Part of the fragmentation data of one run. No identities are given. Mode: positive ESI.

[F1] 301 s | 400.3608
M/Z: 100.0623, 148.1080, 149.0194, 150.0967, 204.0114, 211.0319, 217.0565, 226.0476, 229.1946, 230.0684, 236.9566, 271.0392, 284.1292, 317.2008, 318.1591, 325.9294, 337.0652, 348.9837, 380.8436, 382.3501, 383.4323, 400.3564
Int.: 39, 31, 31, 30, 31, 30, 32, 35, 34, 33, 30, 52, 38, 35, 30, 32, 34, 36, 32, 100, 36, 44

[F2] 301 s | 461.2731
M/Z: 98.9852, 115.0896, 138.0560, 141.0178, 155.1248, 158.9245, 210.0049, 227.0173, 247.9629, 250.1344, 263.0428, 274.0067, 329.1828, 339.2190, 352.8860, 358.9896, 377.2124, 385.6980, 389.2491, 390.2565, 415.0602, 440.1060
Int.: 17, 19, 19, 20, 20, 25, 17, 23, 25, 17, 18, 18, 17, 20, 17, 19, 19, 18, 100, 44, 21, 18

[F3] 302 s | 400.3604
M/Z: 101.0733, 135.1071, 140.9540, 172.1507, 173.1297, 173.1566, 183.0944, 188.1522, 258.9214, 261.0792, 279.0235, 279.1440, 281.8730, 283.3539, 298.9427, 315.1057, 325.1617, 326.9708, 347.9318, 382.3484, 383.9310, 384.3512
Int.: 38, 41, 39, 100, 37, 39, 39, 42, 38, 36, 40, 36, 41, 37, 38, 36, 37, 62, 36, 61, 41, 49

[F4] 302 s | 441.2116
M/Z: 109.1050, 138.0560, 161.1052, 166.1591, 181.9956, 206.1642, 218.9944, 227.0604, 235.0962, 245.0471, 269.0265, 276.0181, 298.0426, 309.1883, 314.1872, 320.2146, 323.1783, 385.1671, 407.9690, 414.0521, 416.1588, 441.2070
Int.: 46, 44, 44, 47, 45, 49, 52, 49, 52, 48, 44, 51, 44, 51, 44, 44, 49, 46, 54, 74, 46, 100

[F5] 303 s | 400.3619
M/Z: 107.8892, 123.0822, 130.9834, 131.0858, 141.0885, 172.1517, 226.0535, 245.0905, 260.0262, 265.9854, 283.2549, 293.0550, 294.1248, 314.9664, 315.0440, 332.9767, 335.0748, 341.2334, 345.9723, 362.9258, 377.9656, 382.3502
Int.: 27, 36, 43, 27, 28, 46, 27, 30, 31, 30, 28, 32, 30, 28, 30, 27, 27, 31, 37, 28, 29, 100

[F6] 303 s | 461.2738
M/Z: 55.0483, 132.0323, 145.0627, 195.0353, 208.0276, 213.1254, 217.0418, 283.0015, 316.9386, 329.2042, 333.0777, 344.9337, 346.1424, 356.8788, 361.8772, 375.0295, 389.2500, 389.3184, 402.9798, 405.1822, 440.3936, 461.2735
Int.: 27, 28, 31, 38, 27, 32, 32, 26, 31, 29, 30, 31, 26, 26, 27, 27, 100, 51, 31, 31, 30, 65

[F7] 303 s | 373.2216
M/Z: 46.0441, 68.9161, 103.9115, 140.0136, 147.0983, 152.9800, 158.0983, 159.0146, 187.0218, 209.0319, 219.1738, 229.1493, 243.0526, 258.8700, 268.9865, 270.9812, 272.3041, 282.9220, 302.2555, 305.0344, 316.9634, 373.2207
Int.: 34, 28, 29, 33, 36, 30, 28, 31, 29, 30, 31, 31, 29, 29, 38, 29, 35, 28, 27, 30, 37, 100

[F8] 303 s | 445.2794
M/Z: 110.1020, 115.0895, 120.0524, 150.0454, 157.0723, 161.0395, 169.0757, 183.0351, 201.1275, 208.1417, 213.1109, 238.9656, 263.0587, 272.1401, 287.0964, 321.1402, 329.1609, 347.0234, 374.9987, 377.1195, 413.2106, 445.2760
Int.: 10, 10, 11, 11, 12, 11, 12, 12, 10, 12, 11, 12, 17, 12, 10, 11, 11, 10, 12, 11, 11, 100

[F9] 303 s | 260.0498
M/Z: 110.0332, 122.9410, 130.9830, 132.9615, 144.0372, 158.0208, 179.8132, 183.9724, 189.9839, 190.0826, 191.0028, 200.9516, 207.0322, 209.0102, 209.0314, 212.9194, 220.0283, 225.0464, 226.0441, 226.9662, 227.0361, 236.9406
Int.: 25, 24, 38, 40, 28, 26, 24, 29, 26, 27, 48, 34, 53, 34, 38, 25, 26, 100, 55, 25, 35, 29

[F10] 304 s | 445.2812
M/Z: 119.0263, 158.0257, 167.0341, 171.0610, 187.0299, 197.0258, 199.1022, 221.0558, 222.1333, 233.1154, 247.1586, 261.1336, 272.1335, 281.0487, 282.3136, 291.0229, 308.9029, 342.9644, 375.1834, 382.3504, 401.3089, 445.2768
Int.: 14, 12, 12, 13, 10, 10, 12, 10, 11, 12, 10, 10, 10, 10, 11, 10, 13, 11, 10, 17, 10, 100

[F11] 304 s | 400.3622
M/Z: 121.0720, 134.1149, 143.0913, 146.0991, 172.1504, 188.9629, 199.9448, 204.0596, 228.9988, 270.9899, 275.1266, 309.0073, 314.9734, 324.9750, 326.9785, 330.9507, 331.8250, 345.0128, 359.2492, 382.3457, 382.9416, 383.3442
Int.: 24, 25, 24, 41, 61, 25, 26, 28, 26, 27, 25, 25, 25, 39, 25, 39, 25, 35, 26, 100, 26, 62

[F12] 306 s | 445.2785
M/Z: 112.0783, 118.0780, 160.1148, 193.0024, 193.0797, 197.0929, 197.1348, 211.1532, 218.0830, 251.7407, 263.0491, 283.0124, 283.0860, 291.1010, 293.1708, 338.0698, 338.0991, 338.2652, 364.1542, 395.2219, 402.9200, 415.0820
Int.: 77, 81, 84, 89, 94, 83, 78, 75, 97, 88, 80, 80, 78, 81, 75, 77, 73, 73, 77, 97, 78, 100

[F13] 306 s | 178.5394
M/Z: 47.9303, 82.0049, 114.9529, 115.9508, 122.9455, 133.0195, 137.0052, 140.9610, 149.0010, 149.0407, 150.0650, 150.9758, 150.9928, 151.0206, 158.0258, 158.9666, 166.9957, 167.0342, 168.9827, 169.0304, 169.0525, 170.0337
Int.: 53, 46, 68, 44, 45, 64, 45, 47, 60, 43, 53, 100, 45, 44, 57, 54, 45, 52, 42, 42, 41, 94

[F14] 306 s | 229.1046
M/Z: 95.0856, 97.9966, 99.9311, 132.9684, 133.0506, 134.9430, 137.0065, 149.0459, 157.9933, 160.1048, 164.9463, 165.0689, 167.0565, 185.9357, 190.9581, 192.9936, 194.9937, 195.0520, 210.9893, 212.8933, 220.1227, 224.9875
Int.: 22, 25, 24, 27, 39, 21, 25, 100, 20, 25, 20, 23, 40, 25, 23, 20, 22, 20, 38, 25, 21, 23

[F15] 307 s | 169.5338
M/Z: 87.0869, 88.9580, 100.9134, 101.9286, 114.9534, 116.9338, 117.0217, 120.0023, 123.0646, 132.9639, 132.9868, 133.0211, 133.9723, 134.9436, 143.0652, 146.9778, 149.0485, 150.9705, 151.0265, 152.9505, 154.9860, 167.0072
Int.: 38, 44, 38, 48, 54, 38, 40, 43, 37, 78, 58, 43, 39, 75, 46, 52, 41, 51, 100, 36, 43, 49

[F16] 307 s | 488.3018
M/Z: 102.0732, 109.1070, 132.9569, 221.0560, 247.0493, 253.0643, 261.1562, 263.0591, 298.9529, 319.9904, 321.9604, 360.7245, 363.7635, 393.8474, 397.3396, 410.9826, 413.2601, 417.0839, 428.8557, 433.1918, 466.0871, 488.3033
Int.: 40, 31, 29, 29, 25, 25, 29, 26, 27, 31, 31, 30, 30, 32, 36, 28, 63, 30, 35, 27, 27, 100

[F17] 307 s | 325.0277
M/Z: 124.8933, 129.0404, 130.9804, 132.9640, 165.0894, 168.9839, 177.0800, 185.1367, 206.9831, 209.0233, 224.9914, 231.0526, 246.9556, 247.9785, 252.9803, 253.0305, 264.9682, 283.0424, 289.0014, 297.0295, 305.0275, 318.0299
Int.: 41, 43, 81, 85, 42, 45, 42, 43, 45, 49, 44, 48, 52, 63, 44, 43, 63, 53, 46, 100, 55, 66

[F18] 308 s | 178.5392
M/Z: 79.9864, 102.9288, 105.0293, 105.0742, 114.9523, 115.9551, 116.9338, 120.0611, 132.9625, 133.0150, 134.0114, 134.9443, 149.0485, 150.9713, 151.0212, 151.0273, 158.9269, 160.0041, 167.0542, 169.0357, 174.9116, 176.9662
Int.: 30, 47, 28, 30, 82, 31, 45, 37, 100, 32, 29, 46, 38, 81, 30, 53, 35, 34, 36, 67, 38, 33

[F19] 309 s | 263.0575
M/Z: 93.9046, 99.9330, 120.0241, 133.0243, 151.0235, 167.0559, 169.0379, 173.0024, 190.0058, 190.9993, 193.0167, 203.0893, 206.9443, 206.9757, 207.0295, 208.0335, 209.0100, 210.0068, 224.9949, 225.0381, 226.0370, 227.0184
Int.: 20, 18, 19, 18, 38, 18, 32, 22, 19, 33, 39, 18, 19, 31, 34, 18, 100, 25, 27, 52, 42, 61

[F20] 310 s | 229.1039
M/Z: 105.0069, 115.0076, 121.0895, 133.0493, 136.0771, 149.0448, 150.0406, 151.0433, 153.9678, 160.9966, 167.0592, 168.0482, 174.0895, 175.0300, 182.0626, 183.0808, 184.0884, 193.0007, 196.9700, 203.9347, 212.9977, 224.0936
Int.: 23, 25, 30, 72, 23, 100, 21, 26, 22, 25, 35, 32, 21, 20, 20, 25, 25, 21, 23, 21, 21, 21

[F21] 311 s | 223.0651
M/Z: 118.9977, 133.0124, 137.0090, 151.0233, 153.0032, 162.9717, 164.9857, 169.0334, 176.9839, 178.9625, 180.9798, 189.0196, 191.0005, 192.0016, 192.9995, 194.9941, 196.9748, 198.9570, 207.0317, 209.0110, 210.0115, 211.0096
Int.: 7, 9, 6, 16, 5, 9, 8, 7, 6, 8, 10, 6, 100, 12, 10, 6, 16, 6, 26, 95, 20, 12

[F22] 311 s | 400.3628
M/Z: 95.0507, 102.0752, 148.1213, 148.9975, 167.0265, 172.1518, 173.1489, 197.8277, 214.0961, 240.2398, 243.0061, 252.9821, 267.9869, 272.2779, 296.2882, 315.1994, 341.2360, 344.9633, 346.9573, 382.3513, 383.3489, 400.3601
Int.: 25, 20, 33, 21, 22, 100, 21, 22, 20, 20, 20, 20, 20, 20, 25, 21, 22, 20, 25, 75, 28, 37

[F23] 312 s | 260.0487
M/Z: 93.9047, 122.9896, 127.9292, 148.9951, 151.0232, 159.9664, 161.1304, 165.0306, 190.9436, 190.9964, 191.9993, 200.9950, 206.9860, 207.0327, 207.0535, 209.0102, 211.0076, 215.0048, 225.0437, 227.0202, 227.0450, 229.0049
Int.: 18, 17, 16, 22, 24, 18, 18, 20, 16, 28, 25, 17, 25, 43, 17, 38, 25, 17, 100, 22, 17, 18

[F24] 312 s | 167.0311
M/Z: 50.0511, 54.0482, 67.0570, 93.0530, 105.0212, 111.0869, 114.9520, 115.0042, 119.0502, 123.0337, 123.8511, 130.9993, 132.9622, 133.0135, 133.0349, 150.9665, 151.0034, 151.0244, 151.0531, 152.0224, 152.9481
Int.: 17, 19, 18, 22, 23, 17, 25, 51, 20, 24, 11, 13, 17, 35, 23, 24, 29, 100, 16, 7, 23

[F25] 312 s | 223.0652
M/Z: 119.0004, 133.0130, 137.0076, 151.0240, 162.9698, 164.9867, 169.0335, 176.9874, 178.9615, 180.9790, 189.0208, 191.0006, 192.0028, 192.9967, 194.9919, 196.9760, 207.0313, 208.0328, 209.0114, 210.0102, 211.0069, 214.9822
Int.: 11, 12, 10, 18, 8, 5, 14, 6, 8, 9, 7, 60, 7, 8, 6, 10, 44, 5, 100, 13, 14, 8

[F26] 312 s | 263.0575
M/Z: 132.9669, 133.0103, 134.9430, 146.1016, 150.9676, 152.9941, 167.0592, 176.9953, 178.9477, 191.0014, 192.9487, 193.0136, 194.0258, 196.0335, 206.9748, 209.0101, 211.0201, 211.0275, 225.0410, 227.0222, 227.0554, 234.9437
Int.: 35, 32, 32, 35, 39, 35, 47, 36, 42, 86, 43, 88, 36, 36, 45, 68, 46, 43, 66, 100, 45, 34

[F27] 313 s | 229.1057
M/Z: 106.0752, 119.1001, 123.0778, 127.0065, 148.0791, 149.0418, 150.0723, 155.0083, 167.0514, 168.0586, 169.0602, 179.0355, 190.9732, 191.0158, 193.0120, 196.9254, 205.0778, 207.9811, 209.0176, 213.0181, 221.0323, 227.0202
Int.: 20, 20, 20, 24, 22, 100, 25, 20, 39, 23, 23, 20, 25, 21, 21, 20, 20, 22, 20, 20, 25, 22

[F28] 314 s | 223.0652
M/Z: 118.9985, 133.0124, 137.0068, 151.0253, 153.0100, 162.9685, 164.9861, 169.0337, 171.0152, 178.9641, 180.9802, 191.0016, 192.0009, 192.9942, 194.9944, 196.9750, 198.9574, 207.0307, 208.0323, 209.0114, 210.0118, 211.0071
Int.: 8, 13, 7, 15, 5, 8, 7, 13, 9, 18, 8, 100, 12, 9, 5, 14, 6, 41, 8, 87, 14, 12

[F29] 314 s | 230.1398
M/Z: 102.9652, 104.0434, 105.0273, 116.9357, 132.0255, 133.0144, 133.0492, 134.0460, 135.0308, 149.0452, 150.0431, 151.0849, 152.9531, 156.0797, 167.0547, 168.0479, 169.0371, 174.9854, 207.9841, 216.1582, 225.9879, 226.1105
Int.: 16, 24, 19, 16, 19, 21, 63, 21, 19, 100, 16, 20, 16, 16, 78, 15, 17, 17, 18, 23, 19, 16

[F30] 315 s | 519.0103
M/Z: 109.0655, 167.9942, 186.0253, 213.2301, 227.0593, 250.9087, 256.0562, 284.9742, 297.1405, 317.0840, 346.9719, 354.3631, 356.3084, 365.0049, 377.4211, 386.9721, 403.2276, 429.2798, 447.2924, 449.3185, 488.2731, 517.2788
Int.: 42, 39, 38, 43, 43, 46, 39, 43, 40, 43, 43, 50, 41, 41, 55, 48, 38, 40, 100, 39, 40, 74

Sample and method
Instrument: maXis
Run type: blank
Data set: ICBG Stuffs Upload
